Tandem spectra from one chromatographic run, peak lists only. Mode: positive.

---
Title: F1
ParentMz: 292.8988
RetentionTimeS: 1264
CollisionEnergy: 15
moz: [138.904, 169.095, 172.870, 174.878, 184.888, 188.838, 188.864, 193.914, 205.878, 206.819, 209.876, 210.842, 216.832, 218.821, 219.859, 220.864, 232.827, 234.864, 255.874, 257.892, 261.839, 276.908]
RelativeIntensity: [68, 50, 40, 40, 48, 40, 42, 47, 60, 43, 100, 45, 72, 48, 50, 73, 67, 62, 73, 75, 47, 67]

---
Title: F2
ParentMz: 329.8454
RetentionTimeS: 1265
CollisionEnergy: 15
moz: [113.113, 118.942, 132.903, 136.059, 158.921, 189.830, 194.871, 206.854, 217.842, 220.854, 226.903, 228.883, 230.831, 232.205, 235.856, 240.879, 249.832, 286.884, 287.848, 289.844, 307.873, 312.801]
RelativeIntensity: [19, 22, 48, 20, 23, 22, 43, 19, 39, 20, 28, 22, 21, 29, 30, 41, 100, 27, 43, 31, 56, 20]

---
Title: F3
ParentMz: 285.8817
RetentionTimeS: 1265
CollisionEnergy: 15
moz: [126.916, 134.978, 139.886, 159.925, 163.937, 171.962, 183.888, 195.883, 205.929, 209.867, 209.875, 210.878, 211.871, 212.864, 212.871, 214.095, 218.866, 225.877, 227.883, 250.900, 269.915, 271.834]
RelativeIntensity: [12, 11, 11, 17, 11, 11, 11, 15, 14, 13, 100, 31, 23, 11, 24, 14, 10, 10, 69, 19, 21, 13]

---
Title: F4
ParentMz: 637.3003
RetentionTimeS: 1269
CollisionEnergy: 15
moz: [230.934, 280.911, 300.807, 306.824, 311.046, 434.763, 436.742, 439.736, 456.752, 456.776, 457.524, 493.907, 506.676, 520.683, 529.095, 547.489, 584.697, 585.368, 591.679, 593.217, 600.748, 632.848]
RelativeIntensity: [49, 34, 39, 44, 57, 100, 34, 49, 37, 34, 86, 39, 53, 73, 37, 57, 60, 61, 46, 61, 39, 40]

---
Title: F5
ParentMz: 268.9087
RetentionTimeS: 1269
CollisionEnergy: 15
moz: [112.902, 122.954, 127.890, 155.857, 162.914, 187.874, 191.869, 192.875, 206.898, 206.953, 209.871, 210.882, 210.887, 212.104, 212.872, 227.961, 233.862, 250.841, 254.880]
RelativeIntensity: [70, 26, 66, 31, 31, 24, 24, 52, 48, 49, 45, 100, 37, 32, 60, 36, 73, 31, 26]

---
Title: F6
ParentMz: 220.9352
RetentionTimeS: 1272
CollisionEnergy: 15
moz: [111.891, 133.909, 143.086, 156.929, 160.175, 169.937, 193.892]
RelativeIntensity: [35, 38, 73, 43, 48, 50, 100]

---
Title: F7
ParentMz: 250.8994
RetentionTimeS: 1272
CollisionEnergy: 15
moz: [102.122, 118.942, 120.975, 121.102, 128.873, 129.867, 135.895, 141.914, 147.986, 149.909, 150.909, 150.915, 171.888, 172.858, 172.868, 176.912, 185.117, 186.867, 186.916, 188.787, 191.947]
RelativeIntensity: [81, 44, 35, 48, 35, 48, 31, 56, 64, 48, 63, 73, 60, 52, 42, 54, 73, 50, 31, 71, 100]

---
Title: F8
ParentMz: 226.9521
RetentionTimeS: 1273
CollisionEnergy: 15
moz: [130.063, 132.904, 148.923, 154.079, 165.927, 166.933, 167.911, 192.978]
RelativeIntensity: [20, 100, 24, 17, 20, 18, 37, 28]

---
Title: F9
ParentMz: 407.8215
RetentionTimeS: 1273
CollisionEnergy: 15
moz: [131.859, 144.866, 148.926, 169.840, 185.802, 188.841, 190.825, 225.823, 229.806, 234.914, 245.825, 264.804, 266.803, 274.808, 278.823, 280.790, 298.805, 313.937, 324.832, 328.781, 331.745, 349.786]
RelativeIntensity: [74, 71, 60, 64, 69, 62, 69, 57, 79, 64, 100, 74, 82, 88, 90, 57, 90, 74, 67, 69, 64, 81]

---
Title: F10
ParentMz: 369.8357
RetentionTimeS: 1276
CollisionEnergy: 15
moz: [105.035, 177.906, 178.896, 192.883, 196.019, 208.830, 212.972, 227.819, 247.851, 248.827, 265.830, 272.855, 273.810, 291.839, 292.795, 292.809, 297.830, 304.844, 309.697, 331.996, 335.846, 339.078]
RelativeIntensity: [37, 45, 55, 41, 69, 41, 51, 37, 43, 73, 37, 43, 45, 37, 37, 59, 67, 37, 49, 45, 100, 65]

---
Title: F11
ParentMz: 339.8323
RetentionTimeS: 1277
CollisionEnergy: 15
moz: [132.908, 135.910, 138.916, 150.915, 174.851, 174.881, 176.842, 180.862, 189.871, 191.847, 192.833, 205.846, 206.903, 210.843, 225.818, 233.852, 250.835, 262.858, 274.830, 275.832, 281.145, 327.966]
RelativeIntensity: [49, 44, 100, 58, 36, 36, 73, 59, 36, 37, 44, 37, 44, 51, 37, 71, 47, 36, 52, 42, 37, 43]

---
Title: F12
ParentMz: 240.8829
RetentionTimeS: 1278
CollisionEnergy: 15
moz: [126.917, 165.072, 190.082, 190.873]
RelativeIntensity: [92, 76, 60, 100]

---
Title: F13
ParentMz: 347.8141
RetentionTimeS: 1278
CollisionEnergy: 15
moz: [136.064, 140.919, 152.983, 157.112, 186.846, 200.875, 202.831, 204.831, 204.837, 217.843, 222.844, 258.827, 266.828, 266.835, 267.831, 267.839, 268.921, 271.788, 274.975, 283.843, 301.838, 310.864]
RelativeIntensity: [20, 11, 11, 16, 12, 13, 17, 100, 38, 12, 22, 12, 19, 11, 13, 14, 11, 18, 13, 12, 17, 17]

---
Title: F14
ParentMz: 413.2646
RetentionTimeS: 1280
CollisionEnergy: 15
moz: [176.897, 204.836, 224.913, 243.827, 248.797, 259.091, 260.766, 262.770, 265.809, 266.803, 266.813, 279.760, 280.900, 283.811, 283.822, 284.826, 319.754, 332.805, 336.804, 380.728, 410.133, 413.263]
RelativeIntensity: [32, 64, 32, 46, 46, 82, 56, 38, 33, 39, 77, 40, 32, 39, 51, 63, 60, 32, 40, 34, 33, 100]

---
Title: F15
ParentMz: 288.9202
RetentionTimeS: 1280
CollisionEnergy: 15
moz: [117.934, 128.870, 128.898, 129.010, 129.882, 132.905, 140.915, 140.936, 151.866, 172.861, 176.042, 198.857, 200.862, 209.873, 210.874, 218.854, 227.886, 232.910, 247.880, 256.872, 266.891, 269.837]
RelativeIntensity: [24, 26, 28, 32, 38, 58, 35, 27, 30, 94, 28, 26, 33, 77, 100, 40, 33, 36, 30, 28, 26, 26]

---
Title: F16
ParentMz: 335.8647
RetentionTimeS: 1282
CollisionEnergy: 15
moz: [149.916, 156.890, 158.051, 169.962, 172.858, 173.043, 192.944, 193.992, 206.866, 206.898, 207.856, 224.911, 233.865, 253.888, 254.853, 255.850, 256.854, 257.851, 271.839, 292.851, 292.897, 298.853]
RelativeIntensity: [18, 23, 27, 21, 20, 19, 20, 16, 21, 100, 18, 40, 19, 20, 28, 24, 18, 18, 18, 19, 24, 26]

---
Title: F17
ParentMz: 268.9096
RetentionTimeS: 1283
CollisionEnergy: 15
moz: [108.938, 117.069, 132.902, 140.875, 171.855, 171.860, 182.939, 190.843, 190.928, 204.900, 205.864, 206.898, 206.906, 209.876, 210.878, 211.213, 214.223, 214.859, 222.914, 226.936, 228.887, 229.863]
RelativeIntensity: [49, 58, 27, 35, 31, 100, 42, 46, 31, 35, 43, 31, 43, 25, 45, 38, 25, 30, 55, 44, 42, 28]

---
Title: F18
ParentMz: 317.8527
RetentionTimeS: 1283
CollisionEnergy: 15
moz: [100.930, 134.943, 142.933, 147.163, 158.909, 171.856, 186.876, 194.892, 201.869, 214.227, 216.836, 224.795, 231.772, 231.986, 237.834, 247.887, 255.942, 257.809, 260.824, 265.825, 267.845, 286.188]
RelativeIntensity: [47, 40, 36, 45, 62, 100, 47, 35, 58, 72, 81, 66, 57, 51, 64, 55, 45, 60, 38, 40, 49, 38]

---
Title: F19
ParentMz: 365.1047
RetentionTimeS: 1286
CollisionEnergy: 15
moz: [178.919, 193.017, 199.796, 202.940, 202.980, 208.097, 214.834, 230.904, 235.171, 240.832, 245.848, 259.837, 262.867, 264.825, 275.277, 284.803, 286.787, 286.846, 289.835, 292.804, 307.160, 307.753]
RelativeIntensity: [51, 51, 44, 100, 49, 60, 71, 42, 58, 40, 42, 51, 73, 95, 42, 40, 51, 47, 69, 42, 40, 56]

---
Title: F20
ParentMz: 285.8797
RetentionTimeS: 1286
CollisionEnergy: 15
moz: [128.869, 132.904, 139.929, 157.899, 175.851, 184.882, 187.148, 192.869, 208.034, 209.872, 210.879, 211.885, 227.823, 227.884, 229.870, 238.889, 240.090, 240.948, 245.902, 250.900, 267.834, 268.916]
RelativeIntensity: [11, 9, 10, 11, 10, 8, 9, 16, 21, 100, 27, 19, 8, 39, 12, 10, 10, 8, 9, 19, 15, 22]

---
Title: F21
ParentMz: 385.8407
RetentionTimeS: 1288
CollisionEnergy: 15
moz: [143.995, 165.882, 203.225, 204.953, 212.856, 218.822, 230.849, 241.858, 257.849, 259.795, 267.802, 267.811, 273.905, 279.839, 282.834, 287.853, 295.844, 299.841, 302.803, 325.158, 327.804, 340.851]
RelativeIntensity: [39, 41, 50, 100, 60, 38, 44, 41, 36, 48, 43, 51, 42, 44, 45, 39, 48, 59, 41, 50, 41, 39]

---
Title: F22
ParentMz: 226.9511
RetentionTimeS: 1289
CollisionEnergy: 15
moz: [121.065, 128.895, 132.904, 149.905, 156.868, 156.890, 169.924, 174.901, 194.906]
RelativeIntensity: [75, 44, 100, 39, 42, 55, 42, 53, 44]

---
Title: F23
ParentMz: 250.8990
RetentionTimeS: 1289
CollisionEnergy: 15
moz: [150.915, 151.923, 156.142, 178.076, 178.905, 192.080, 195.119, 199.073]
RelativeIntensity: [53, 100, 60, 83, 93, 76, 47, 90]

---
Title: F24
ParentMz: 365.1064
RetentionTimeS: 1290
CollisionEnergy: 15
moz: [138.919, 146.097, 172.879, 174.899, 183.044, 190.876, 204.837, 213.065, 223.846, 233.089, 241.875, 245.077, 250.871, 252.864, 276.787, 280.145, 285.017, 286.950, 305.862, 309.789, 355.709, 365.106]
RelativeIntensity: [41, 84, 49, 100, 41, 38, 45, 32, 41, 47, 36, 55, 70, 32, 34, 41, 53, 34, 44, 32, 33, 36]

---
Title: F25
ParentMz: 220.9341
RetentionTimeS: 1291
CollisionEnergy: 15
moz: [105.106, 118.916, 132.903, 133.912, 133.918, 133.977, 134.077, 134.900, 139.974, 151.185, 157.887, 159.903, 165.067, 182.087, 207.031, 207.086]
RelativeIntensity: [32, 41, 82, 100, 19, 32, 30, 32, 56, 60, 47, 30, 86, 62, 52, 47]

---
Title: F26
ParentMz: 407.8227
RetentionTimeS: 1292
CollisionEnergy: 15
moz: [109.049, 122.988, 196.880, 232.851, 257.816, 264.789, 272.794, 272.809, 273.821, 284.794, 316.849, 316.873, 322.832, 326.801, 326.832, 328.798, 333.814, 340.837, 347.277, 370.773, 404.261, 406.297]
RelativeIntensity: [57, 35, 36, 43, 40, 33, 39, 44, 41, 39, 36, 35, 51, 46, 39, 47, 44, 35, 100, 51, 41, 39]

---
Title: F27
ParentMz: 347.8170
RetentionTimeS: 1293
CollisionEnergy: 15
moz: [126.879, 136.060, 140.918, 157.896, 168.922, 198.888, 204.833, 205.833, 214.824, 222.843, 240.854, 249.829, 256.838, 266.831, 266.842, 277.807, 289.854, 293.825, 302.848, 303.841, 310.367, 313.835]
RelativeIntensity: [36, 48, 23, 37, 30, 26, 100, 30, 55, 26, 36, 62, 42, 79, 36, 29, 36, 27, 31, 24, 29, 47]

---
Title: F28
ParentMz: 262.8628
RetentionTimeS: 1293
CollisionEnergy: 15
moz: [112.900, 129.870, 131.966, 132.900, 133.906, 146.900, 148.901, 150.914, 153.050, 156.895, 158.866, 162.039, 170.910, 172.866, 178.857, 204.836, 205.882, 209.873, 212.869, 223.888, 248.996, 257.068]
RelativeIntensity: [15, 24, 19, 16, 30, 20, 33, 25, 17, 100, 34, 45, 21, 16, 22, 29, 25, 92, 19, 35, 32, 36]

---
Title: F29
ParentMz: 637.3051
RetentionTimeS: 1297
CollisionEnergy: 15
moz: [147.052, 187.010, 211.011, 306.892, 335.818, 345.796, 357.827, 416.829, 436.683, 485.670, 486.943, 511.849, 519.318, 523.725, 523.775, 531.663, 555.786, 572.716, 579.698, 581.520, 610.623, 637.299]
RelativeIntensity: [48, 50, 90, 100, 38, 43, 45, 42, 48, 65, 82, 42, 37, 62, 37, 38, 38, 65, 48, 47, 55, 40]

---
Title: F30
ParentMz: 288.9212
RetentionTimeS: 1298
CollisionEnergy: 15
moz: [128.877, 134.912, 136.060, 146.904, 150.077, 170.939, 172.863, 190.873, 193.874, 195.170, 209.873, 210.849, 212.869, 214.857, 214.871, 214.895, 216.885, 227.806, 232.905, 251.893, 271.072, 275.080]
RelativeIntensity: [48, 34, 33, 56, 69, 75, 41, 36, 36, 33, 100, 33, 59, 48, 92, 33, 38, 33, 41, 48, 67, 36]

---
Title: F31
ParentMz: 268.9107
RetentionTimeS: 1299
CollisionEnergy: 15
moz: [136.933, 138.912, 143.029, 151.865, 152.874, 173.081, 180.922, 182.932, 189.869, 192.871, 199.888, 206.009, 209.079, 209.874, 210.878, 210.884, 223.019, 225.012, 228.889, 240.890, 252.911, 258.898]
RelativeIntensity: [18, 20, 23, 24, 19, 24, 25, 24, 39, 45, 22, 24, 24, 31, 33, 100, 29, 19, 32, 23, 29, 25]

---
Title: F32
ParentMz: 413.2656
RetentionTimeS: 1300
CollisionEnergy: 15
moz: [162.935, 180.029, 220.764, 224.838, 229.866, 242.867, 263.790, 265.809, 266.772, 269.828, 276.765, 281.822, 285.818, 286.911, 319.829, 347.819, 351.829, 352.764, 367.791, 378.780, 394.772, 413.262]
RelativeIntensity: [59, 74, 52, 56, 42, 43, 69, 100, 51, 48, 48, 49, 49, 51, 64, 42, 60, 42, 63, 45, 77, 90]

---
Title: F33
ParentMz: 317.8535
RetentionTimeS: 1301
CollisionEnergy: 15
moz: [127.888, 128.988, 140.070, 150.915, 156.891, 158.881, 172.859, 188.863, 190.119, 193.836, 197.847, 202.853, 212.155, 213.849, 216.822, 235.834, 239.106, 251.836, 256.901, 258.908, 262.845, 272.910]
RelativeIntensity: [28, 31, 51, 27, 42, 38, 30, 100, 52, 46, 48, 72, 28, 33, 44, 47, 37, 30, 35, 30, 30, 35]

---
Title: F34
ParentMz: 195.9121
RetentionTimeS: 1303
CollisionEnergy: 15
moz: [108.951, 134.139, 135.108, 136.047, 136.930, 137.942, 142.862, 154.074, 156.963, 178.179, 190.098]
RelativeIntensity: [24, 100, 65, 23, 44, 35, 52, 35, 23, 32, 85]

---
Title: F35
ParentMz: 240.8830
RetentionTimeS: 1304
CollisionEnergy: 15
moz: [109.065, 138.966, 174.080, 207.037]
RelativeIntensity: [48, 100, 79, 61]

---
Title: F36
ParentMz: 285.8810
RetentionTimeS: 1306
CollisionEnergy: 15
moz: [191.859, 195.874, 200.895, 209.869, 209.877, 210.228, 210.873, 210.882, 211.875, 212.865, 223.829, 226.901, 227.884, 229.839, 240.843, 245.889, 251.900, 256.901, 259.198, 259.946, 268.910, 270.905]
RelativeIntensity: [17, 13, 40, 65, 100, 14, 32, 30, 43, 61, 15, 13, 33, 21, 28, 20, 24, 40, 14, 22, 14, 21]

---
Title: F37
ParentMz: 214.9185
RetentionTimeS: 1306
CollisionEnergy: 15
moz: [136.059, 155.859]
RelativeIntensity: [78, 100]

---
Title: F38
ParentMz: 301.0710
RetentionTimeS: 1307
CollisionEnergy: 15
moz: [107.992, 117.948, 136.061, 144.868, 156.891, 168.936, 172.863, 175.105, 178.924, 179.894, 192.962, 196.867, 197.115, 204.888, 209.876, 214.857, 227.886, 240.885, 261.860, 283.039, 283.834, 284.836]
RelativeIntensity: [31, 34, 35, 46, 28, 29, 100, 63, 27, 28, 48, 29, 67, 32, 68, 32, 66, 28, 34, 44, 41, 40]

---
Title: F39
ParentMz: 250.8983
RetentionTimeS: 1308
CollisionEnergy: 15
moz: [112.152, 116.930, 118.916, 132.901, 133.877, 133.910, 139.864, 146.098, 149.909, 150.914, 166.919, 192.975, 194.910, 195.977, 198.876, 246.964]
RelativeIntensity: [61, 34, 35, 24, 24, 24, 52, 26, 100, 80, 45, 37, 35, 42, 53, 24]

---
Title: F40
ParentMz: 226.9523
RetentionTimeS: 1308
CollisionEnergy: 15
moz: [122.150, 129.909, 132.906, 133.915, 134.899, 148.924, 149.902, 149.909, 150.916, 152.915, 153.879, 156.890, 166.929, 167.918, 168.919, 168.927, 171.903]
RelativeIntensity: [69, 22, 75, 100, 26, 26, 22, 22, 60, 27, 37, 40, 52, 30, 28, 39, 37]

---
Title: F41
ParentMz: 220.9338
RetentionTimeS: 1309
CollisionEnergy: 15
moz: [100.946, 105.060, 111.891, 130.050, 132.904, 133.903, 133.909, 133.914, 134.894, 148.909, 149.909, 152.060, 156.891, 161.942, 207.032]
RelativeIntensity: [36, 81, 33, 66, 36, 45, 33, 36, 48, 38, 45, 79, 100, 38, 86]

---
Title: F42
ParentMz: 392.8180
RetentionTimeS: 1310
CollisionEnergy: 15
moz: [116.963, 122.034, 136.065, 149.023, 156.890, 178.875, 216.948, 219.877, 229.865, 240.880, 256.164, 256.824, 257.818, 260.798, 269.835, 272.811, 280.859, 282.804, 288.968, 292.813, 308.137, 375.816]
RelativeIntensity: [92, 47, 55, 100, 53, 83, 53, 51, 77, 75, 74, 53, 43, 81, 75, 60, 74, 43, 74, 57, 64, 43]

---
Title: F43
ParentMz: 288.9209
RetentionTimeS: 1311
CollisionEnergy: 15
moz: [103.042, 127.864, 128.870, 132.907, 136.064, 144.867, 158.881, 162.881, 187.833, 189.878, 190.874, 193.872, 195.890, 209.873, 210.873, 212.869, 214.823, 214.884, 229.879, 231.815, 255.877, 274.894]
RelativeIntensity: [32, 38, 59, 69, 34, 67, 56, 62, 44, 33, 48, 59, 40, 49, 100, 58, 37, 42, 77, 45, 33, 40]

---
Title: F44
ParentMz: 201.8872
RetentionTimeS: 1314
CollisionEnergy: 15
moz: [149.901]
RelativeIntensity: [100]

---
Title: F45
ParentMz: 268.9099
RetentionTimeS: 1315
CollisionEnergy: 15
moz: [105.987, 112.902, 116.932, 128.896, 142.907, 168.096, 170.874, 171.858, 172.101, 179.963, 191.879, 192.010, 206.903, 208.890, 208.896, 209.871, 210.879, 211.886, 212.105, 216.838, 232.894, 234.180]
RelativeIntensity: [42, 36, 21, 31, 36, 40, 22, 57, 28, 29, 24, 36, 47, 57, 40, 100, 60, 54, 26, 28, 50, 26]

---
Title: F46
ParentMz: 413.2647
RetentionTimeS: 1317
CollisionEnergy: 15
moz: [204.831, 212.884, 226.082, 254.844, 256.846, 256.858, 260.759, 262.857, 266.813, 266.866, 278.885, 283.817, 284.788, 317.893, 320.800, 329.809, 333.797, 350.772, 353.808, 370.761, 384.955, 413.264]
RelativeIntensity: [53, 89, 79, 68, 66, 70, 55, 57, 74, 57, 53, 66, 79, 64, 100, 83, 74, 70, 89, 81, 55, 92]

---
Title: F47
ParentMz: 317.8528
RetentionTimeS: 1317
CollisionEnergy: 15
moz: [102.914, 132.907, 154.161, 180.894, 187.870, 196.880, 198.877, 201.914, 212.841, 212.895, 214.841, 217.882, 218.928, 231.893, 232.281, 232.828, 236.889, 237.864, 244.872, 250.841, 255.839, 284.833]
RelativeIntensity: [47, 37, 82, 44, 69, 44, 42, 58, 53, 80, 76, 71, 76, 71, 40, 100, 40, 87, 56, 42, 67, 38]

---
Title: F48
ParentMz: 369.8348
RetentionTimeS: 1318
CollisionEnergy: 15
moz: [180.909, 189.835, 200.856, 202.840, 207.999, 209.841, 209.990, 235.836, 248.829, 248.838, 254.939, 256.834, 260.809, 275.852, 275.908, 276.820, 277.809, 285.859, 297.843, 316.290, 333.820, 357.068]
RelativeIntensity: [58, 67, 81, 56, 53, 98, 81, 58, 75, 74, 60, 63, 91, 51, 51, 100, 74, 67, 65, 67, 53, 65]

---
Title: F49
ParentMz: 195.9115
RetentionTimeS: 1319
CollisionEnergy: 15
moz: [102.849, 108.050, 132.904, 133.911, 137.153, 152.001, 159.932, 167.185, 177.070, 184.975, 187.235]
RelativeIntensity: [71, 25, 48, 32, 28, 51, 62, 100, 60, 26, 46]

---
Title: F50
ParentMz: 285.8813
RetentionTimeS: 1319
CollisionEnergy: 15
moz: [130.933, 157.884, 161.882, 172.857, 192.868, 192.877, 194.883, 207.880, 209.870, 209.876, 210.872, 210.884, 211.865, 212.868, 227.879, 227.892, 228.900, 228.932, 229.873, 233.864, 250.897, 265.832]
RelativeIntensity: [14, 14, 11, 11, 20, 12, 10, 12, 90, 100, 19, 25, 13, 19, 22, 11, 19, 10, 13, 11, 37, 21]

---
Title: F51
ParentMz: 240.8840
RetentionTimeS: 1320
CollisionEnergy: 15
moz: [121.125, 133.881, 133.913, 134.064, 135.908, 136.908, 148.851, 148.922, 158.887, 168.879, 168.929, 172.864, 174.013, 174.914, 178.911, 190.867, 198.903, 210.113]
RelativeIntensity: [34, 35, 56, 27, 24, 100, 24, 22, 32, 32, 77, 39, 37, 24, 50, 71, 27, 24]

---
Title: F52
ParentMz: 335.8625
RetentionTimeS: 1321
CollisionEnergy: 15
moz: [140.964, 156.894, 171.862, 180.902, 188.843, 188.862, 191.152, 194.882, 205.838, 206.904, 213.842, 217.866, 224.909, 229.881, 233.863, 242.927, 250.803, 250.848, 251.849, 279.857, 279.893, 295.072]
RelativeIntensity: [42, 26, 32, 39, 64, 38, 35, 34, 42, 31, 33, 41, 36, 37, 33, 73, 100, 40, 45, 29, 32, 40]

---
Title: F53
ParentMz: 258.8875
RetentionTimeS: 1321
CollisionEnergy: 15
moz: [122.949, 125.042, 127.054, 129.880, 140.922, 143.087, 143.913, 156.885, 169.877, 177.065, 180.872, 180.919, 182.936, 190.873, 192.809, 196.902, 198.898, 198.938, 202.918, 207.863, 210.931, 217.879]
RelativeIntensity: [45, 38, 48, 61, 96, 73, 34, 43, 34, 53, 98, 46, 46, 64, 57, 46, 80, 88, 55, 38, 52, 100]

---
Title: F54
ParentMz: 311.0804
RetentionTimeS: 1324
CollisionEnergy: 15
moz: [108.046, 119.038, 135.070, 157.081, 189.843, 192.872, 205.840, 207.863, 209.872, 210.875, 211.871, 227.885, 228.885, 229.881, 233.837, 240.866, 245.100, 245.894, 247.125, 249.832, 250.899, 251.845]
RelativeIntensity: [10, 9, 12, 14, 15, 14, 11, 9, 100, 42, 29, 34, 21, 10, 8, 10, 8, 8, 12, 8, 14, 14]

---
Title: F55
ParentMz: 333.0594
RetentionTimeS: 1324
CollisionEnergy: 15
moz: [103.014, 122.088, 132.907, 135.003, 142.928, 149.057, 156.080, 189.042, 196.890, 204.834, 220.885, 230.912, 242.802, 252.850, 255.855, 258.890, 268.885, 269.810, 269.842, 273.838, 275.798, 299.840]
RelativeIntensity: [58, 73, 38, 48, 52, 40, 48, 48, 40, 93, 48, 42, 45, 62, 100, 58, 47, 65, 52, 52, 40, 43]

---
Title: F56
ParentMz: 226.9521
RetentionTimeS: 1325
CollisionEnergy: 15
moz: [132.903, 134.900, 148.907, 155.881, 156.079, 183.965, 185.878]
RelativeIntensity: [100, 34, 55, 39, 41, 55, 43]

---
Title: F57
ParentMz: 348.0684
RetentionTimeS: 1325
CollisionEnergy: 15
moz: [128.114, 132.905, 136.061, 156.891, 162.940, 177.090, 183.835, 204.835, 206.831, 208.905, 213.824, 222.843, 230.833, 232.871, 241.832, 246.214, 248.827, 263.133, 266.832, 311.835, 316.037, 334.778]
RelativeIntensity: [38, 26, 43, 19, 27, 21, 21, 100, 56, 18, 26, 38, 24, 20, 22, 20, 41, 21, 78, 25, 30, 19]

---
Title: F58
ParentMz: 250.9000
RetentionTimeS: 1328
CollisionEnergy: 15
moz: [119.919, 126.927, 131.060, 132.902, 132.909, 133.913, 149.906, 151.923, 152.909, 178.908, 184.888, 186.042, 198.933, 200.871, 200.918, 208.883, 215.871, 216.884, 219.874, 219.935, 236.855, 247.052]
RelativeIntensity: [23, 28, 34, 100, 69, 32, 26, 80, 31, 50, 28, 41, 34, 28, 40, 32, 53, 31, 29, 44, 26, 34]

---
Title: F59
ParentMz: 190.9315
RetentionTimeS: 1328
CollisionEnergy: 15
moz: [104.957, 107.049, 128.902, 130.153, 131.906, 132.903, 133.904, 133.915, 134.901, 135.045, 136.045, 152.903]
RelativeIntensity: [76, 50, 12, 12, 21, 100, 11, 10, 11, 25, 24, 13]

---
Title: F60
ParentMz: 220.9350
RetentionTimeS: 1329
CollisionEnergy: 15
moz: [104.954, 104.961, 113.891, 113.910, 132.905, 132.908, 133.912, 134.892, 134.927, 134.942, 135.079, 150.912, 150.917, 151.057, 151.925, 153.910, 164.982, 165.923, 178.078, 193.090, 207.203, 219.249]
RelativeIntensity: [37, 34, 22, 37, 37, 39, 100, 20, 20, 30, 23, 21, 39, 39, 33, 48, 30, 28, 23, 28, 31, 42]

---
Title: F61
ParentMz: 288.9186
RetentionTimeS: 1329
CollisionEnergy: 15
moz: [130.876, 144.867, 158.864, 162.916, 172.861, 176.888, 188.886, 192.092, 206.899, 211.868, 211.879, 212.868, 212.878, 224.884, 229.872, 229.879, 230.850, 232.828, 232.906, 238.873, 248.897, 254.847]
RelativeIntensity: [25, 30, 19, 34, 57, 47, 41, 27, 29, 45, 94, 100, 23, 25, 70, 23, 21, 38, 45, 28, 35, 30]

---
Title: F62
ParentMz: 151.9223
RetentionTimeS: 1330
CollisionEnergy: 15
moz: [100.941, 102.900, 110.079, 129.276, 131.450]
RelativeIntensity: [69, 84, 100, 100, 47]

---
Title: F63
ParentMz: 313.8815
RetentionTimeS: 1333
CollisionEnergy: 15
moz: [158.009, 171.858, 173.946, 177.866, 179.920, 187.832, 189.848, 190.846, 192.855, 194.868, 206.243, 209.834, 212.870, 224.834, 233.837, 241.106, 250.879, 251.919, 253.935, 256.845, 258.902, 267.844]
RelativeIntensity: [44, 65, 54, 82, 58, 100, 39, 38, 46, 37, 66, 52, 63, 51, 54, 48, 65, 38, 82, 58, 58, 48]

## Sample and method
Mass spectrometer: Waters SYNAPT G2-S
